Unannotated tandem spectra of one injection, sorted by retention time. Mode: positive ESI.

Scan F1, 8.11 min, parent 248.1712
strong (>30%): 124.0871
medium (5-30%): 248.1749 125.0857 206.1367 99.0443 148.0864

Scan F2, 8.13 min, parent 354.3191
strong (>30%): 354.3168 331.3026
medium (5-30%): 332.3018 333.3146 139.1493 289.1413 181.1642 189.1598 314.2817 349.3049 328.8212 313.2957 181.0812 295.2772

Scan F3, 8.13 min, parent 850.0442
strong (>30%): 808.0007 850.0537
medium (5-30%): 809.0061 675.9710 461.9968 289.2045 515.9544 454.9355 323.2162 569.0810 232.9655 173.9915 319.9416 523.9373

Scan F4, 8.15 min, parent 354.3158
strong (>30%): 331.3050 354.3201 332.3152
medium (5-30%): 313.2812 209.0843 127.1129 95.0136 99.0635 111.1195 313.1530 103.0555 143.0844 333.3279 349.3251

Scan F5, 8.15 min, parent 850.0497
strong (>30%): 807.9976
medium (5-30%): 808.9954 850.0570 563.9763 675.9855 809.9958 523.9517 213.9995 307.1466
weak (<5%): 543.9565 676.9972 337.0868 448.2962 692.8327

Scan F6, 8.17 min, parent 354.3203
strong (>30%): 331.3034 354.3162
medium (5-30%): 332.3060 131.0876 117.0795 209.1146 315.0400 338.3568 82.9448 147.0789 313.2925 311.1761 308.9015 89.0414

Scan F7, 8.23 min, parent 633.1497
strong (>30%): 633.1523
medium (5-30%): 631.3975 299.0555 186.1234 271.1350 357.0753 373.1063 112.1192 297.0770 304.9251 303.0586 300.0522 389.1028 185.0390

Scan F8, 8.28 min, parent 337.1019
strong (>30%): 337.0998 298.3094 200.0349 335.1831
medium (5-30%): 256.2587 223.0967 300.8752 301.2939

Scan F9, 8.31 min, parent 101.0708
strong (>30%): 101.0704
medium (5-30%): 100.5016 100.6162

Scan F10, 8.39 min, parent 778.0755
strong (>30%): 693.9933 736.0319
medium (5-30%): 268.0111 355.1336 317.9429 295.9430 200.1220 359.0223 208.9249 417.2699 503.2075 113.0532 301.1406 604.4034

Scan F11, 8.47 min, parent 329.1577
strong (>30%): 329.1599 207.1259
medium (5-30%): 327.3076 282.8291 256.1166 286.3003 327.3480 327.2114

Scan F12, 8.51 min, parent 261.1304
strong (>30%): 261.1299
medium (5-30%): 202.0275

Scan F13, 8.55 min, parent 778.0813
strong (>30%): 693.9984 736.0302 778.0798
medium (5-30%): 297.9286 355.0578 561.9825 440.2029 429.9480 264.9781 304.1642 337.9451 87.0425 406.8464 737.0291

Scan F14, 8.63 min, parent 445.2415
strong (>30%): 445.2413
medium (5-30%): 443.3318 84.0805 271.0153 402.9417 275.0961 443.2021 399.2275 177.0991 381.0601 369.3452 430.0885 347.1779

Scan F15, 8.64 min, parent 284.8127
strong (>30%): 137.0937 268.2733 262.8920 171.1352 235.8947 260.2447 266.2542 203.1347 283.2839
medium (5-30%): 283.2258

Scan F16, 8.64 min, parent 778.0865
strong (>30%): 693.9850 778.0834
medium (5-30%): 175.1321 694.9907 307.9630 541.9731 281.0621 562.9598 736.0258 561.9717 395.1827 628.5146 449.9477 165.0547

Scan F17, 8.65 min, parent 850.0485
strong (>30%): 807.9993 850.0486
medium (5-30%): 808.9915 675.9763 563.9678 655.9771 359.9529 267.0109 299.9241 676.9910 226.9297 810.0090 175.1319 523.9594

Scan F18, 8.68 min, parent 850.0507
strong (>30%): 808.0046 850.0489
medium (5-30%): 563.9708 675.9811 809.0014 543.9579 809.0438 117.0867 451.9611 319.9338 655.9727
weak (<5%): 225.9345 256.9656 471.9542

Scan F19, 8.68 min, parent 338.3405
strong (>30%): 111.1211 109.0992 293.2478 139.1197 125.1224 279.0845 124.0863 203.0824 193.1159 254.2564 140.9606 263.1538 219.2076 237.1405

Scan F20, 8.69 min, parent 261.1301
strong (>30%): 163.0844 242.8794 218.1315 185.0831 241.2161

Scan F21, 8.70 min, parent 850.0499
strong (>30%): 807.9987 850.0413
medium (5-30%): 675.9753 809.0068 543.9656 299.9236 655.9785 563.9681 248.9081 439.9931 236.9626 676.9869 320.9171
weak (<5%): 431.9483

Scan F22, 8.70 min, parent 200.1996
strong (>30%): 200.1974
medium (5-30%): 139.0289 103.0982 156.9868

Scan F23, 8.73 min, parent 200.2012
strong (>30%): 200.2052
medium (5-30%): 124.0828 135.0785

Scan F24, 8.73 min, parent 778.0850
strong (>30%): 693.9930 175.1346
medium (5-30%): 694.9833 736.0357 233.1762 115.0834 117.0940 157.1272 225.9372 316.9419 487.3057 603.4232 189.1122 369.2561

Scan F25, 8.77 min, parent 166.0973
strong (>30%): 166.0946
medium (5-30%): 125.0916 124.0902 124.8306

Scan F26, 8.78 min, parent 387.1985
strong (>30%): 387.1991
medium (5-30%): 385.2525 385.2902 213.0692 223.2195 181.1228 385.1911 340.3457 385.1610 368.3337 137.0584 97.0622

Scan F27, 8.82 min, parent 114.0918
strong (>30%): 114.0918
medium (5-30%): 86.0606

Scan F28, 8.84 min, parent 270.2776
strong (>30%): 270.2782
medium (5-30%): 235.1936

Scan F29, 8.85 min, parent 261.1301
strong (>30%): 261.1299
medium (5-30%): 178.0791 203.1295 204.0583 188.0600

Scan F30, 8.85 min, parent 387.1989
strong (>30%): 387.1949
medium (5-30%): 385.2941 310.1786 188.8958 341.1953 345.0739 371.1028 385.1604
weak (<5%): 385.1383

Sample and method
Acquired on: maXis
Study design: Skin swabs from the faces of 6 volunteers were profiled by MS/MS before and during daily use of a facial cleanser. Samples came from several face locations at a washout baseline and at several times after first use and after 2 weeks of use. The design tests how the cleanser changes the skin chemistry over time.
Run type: blank
Project: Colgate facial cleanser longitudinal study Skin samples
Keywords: Facial cleanser, skin, temporal
MassIVE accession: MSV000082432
